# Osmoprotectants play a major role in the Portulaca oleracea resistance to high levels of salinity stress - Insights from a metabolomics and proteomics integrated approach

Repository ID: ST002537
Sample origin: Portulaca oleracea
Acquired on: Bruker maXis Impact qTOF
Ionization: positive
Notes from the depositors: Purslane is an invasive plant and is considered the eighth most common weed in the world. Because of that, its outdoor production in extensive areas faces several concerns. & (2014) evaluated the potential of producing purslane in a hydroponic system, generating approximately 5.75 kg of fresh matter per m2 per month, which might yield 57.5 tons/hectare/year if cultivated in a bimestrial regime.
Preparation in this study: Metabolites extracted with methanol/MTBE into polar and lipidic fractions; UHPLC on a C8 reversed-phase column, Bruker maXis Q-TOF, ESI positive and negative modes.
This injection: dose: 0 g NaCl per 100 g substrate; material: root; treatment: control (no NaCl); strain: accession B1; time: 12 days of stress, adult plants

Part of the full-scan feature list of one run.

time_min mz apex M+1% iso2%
3.84 394.317 1.2e3 - -
3.85 1222.991 1.1e3 - -
3.85 295.921 8.4e2 - -
3.86 751.533 7.6e2 - -
3.86 1041.745 7.2e2 - -
3.86 1013.226 9.0e2 - -
3.86 836.275 8.4e2 83 -
3.86 810.590 8.1e2 - -
3.87 300.201 9.3e2 - -
3.87 506.849 8.2e2 - -
3.87 722.515 7.8e2 - -
3.87 681.160 7.2e2 - -
3.88 897.141 9.3e2 - -
3.89 720.525 9.6e2 - -
3.89 778.232 9.4e2 - -
3.89 372.319 8.9e2 - -
3.89 360.322 7.6e2 - -
3.90 406.329 1.2e3 - -
3.90 817.262 7.6e2 - -
3.90 661.813 7.0e2 - -
3.90 435.378 6.7e2 - -
3.91 452.393 9.7e2 - -
3.91 1042.244 8.0e2 - -
3.91 297.242 7.4e2 - -
3.93 642.801 9.8e2 - -
3.93 816.925 8.6e2 - -
3.93 324.152 8.3e2 - -
3.93 739.202 7.6e2 - -
3.93 984.706 7.6e2 - -
3.93 499.319 7.0e2 - -
3.95 308.193 1.0e3 - -
3.96 700.841 1.0e3 - -
3.96 330.175 8.6e2 - -
3.96 778.567 7.7e2 - -
3.97 345.137 1.1e3 - -
3.97 489.807 9.5e2 - -
3.97 495.832 8.5e2 - -
3.97 983.705 8.0e2 - -
3.98 797.579 1.1e3 - -
3.98 353.267 1.0e3 - -
3.98 684.203 7.3e2 - -
3.98 377.327 7.2e2 - -
3.99 836.272 1.1e3 81 -
3.99 526.430 9.4e2 - -
4.00 739.536 1.0e3 - -
4.00 359.315 9.5e2 - -
4.00 839.100 8.5e2 - -
4.00 424.362 7.3e2 - -
4.01 719.854 9.1e2 - -
4.01 372.884 7.9e2 - -
4.01 300.895 1.1e3 - -
4.01 407.335 8.8e2 - -
4.01 664.464 8.6e2 - -
4.01 781.557 7.8e2 - -
4.01 461.362 7.3e2 - -
4.02 433.333 8.2e2 - -
4.02 483.342 8.0e2 - -
4.02 894.316 7.0e2 - -
4.03 855.619 1.2e3 - -
4.03 452.362 1.2e3 - -
4.03 523.863 9.9e2 - -
4.03 506.851 8.9e2 - -
4.04 436.276 8.3e2 - -
4.04 397.348 7.0e2 - -
4.05 468.389 1.2e3 - -
4.05 1222.992 7.8e2 - -
4.05 681.161 7.1e2 - -
4.06 854.612 1.2e3 - -
4.06 954.684 8.1e2 122 -
4.06 655.456 8.3e2 - -
4.06 722.515 7.1e2 - -
4.06 360.323 6.8e2 - -
4.07 693.492 7.3e2 - -
4.07 308.193 7.0e2 - -
4.08 315.157 1.0e3 - -
4.09 718.537 1.1e3 - -
4.09 306.894 8.5e2 - -
4.09 810.079 7.5e2 - -
4.10 415.269 9.1e2 - -
4.10 378.900 7.8e2 - -
4.11 777.896 1.1e3 - -
4.11 661.815 8.0e2 - -
4.11 739.202 7.6e2 - -
4.11 700.506 7.3e2 - -
4.12 736.605 1.2e3 - -
4.12 299.874 1.0e3 - -
4.12 894.314 8.4e2 - -
4.12 424.363 7.4e2 - -
4.13 527.348 1.2e3 - -
4.13 368.880 6.8e2 - -
4.15 445.368 1.0e3 - -
4.15 359.315 9.3e2 - -
4.15 372.319 9.0e2 - -
4.15 855.954 8.3e2 - -
4.15 839.100 6.9e2 - -
4.16 509.848 1.0e3 - -
4.16 874.966 7.8e2 - -
4.16 525.334 1.1e3 - -
4.16 510.399 6.8e2 - -
4.16 1041.743 6.8e2 153 -
